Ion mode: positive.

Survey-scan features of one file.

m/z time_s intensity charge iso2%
538.536 165 2.1e4 2 -
456.682 165 7.4e3 - -
519.619 165 5.4e3 3 -
874.411 165 4.7e3 - -
717.702 165 4.5e3 3 -
538.781 165 2.5e4 - -
538.528 165 2.1e4 2 -
415.254 165 1.7e4 - -
539.280 165 6.9e3 - -
431.227 165 6.9e3 - -
453.207 165 5.8e3 1 -
431.029 165 5.7e3 - -
236.999 165 5.4e3 - -
431.426 165 5.1e3 - -
724.372 165 4.7e3 1 -
506.522 165 4.0e3 - -
300.199 166 2.0e4 2 -
263.138 166 1.4e4 - -
231.910 166 5.8e3 - -
126.993 166 4.6e3 - -
384.872 166 3.5e3 - -
239.966 166 8.0e3 1 -
360.235 166 7.0e3 - -
343.127 166 9.3e3 - -
398.225 166 4.1e3 - -
416.197 167 6.3e3 2 -
277.802 167 4.7e3 - -
218.974 167 4.6e3 - -
793.438 167 3.9e3 - -
356.683 167 3.9e3 2 -
443.625 167 2.6e4 - -
457.120 167 2.6e4 1 -
248.220 167 2.1e4 - -
369.693 167 9.9e3 - -
257.979 167 4.9e3 - -
218.977 167 4.8e3 - -
443.427 167 1.8e4 - -
443.824 167 1.5e4 - -
554.281 167 1.3e4 2 -
369.857 167 1.0e4 - -
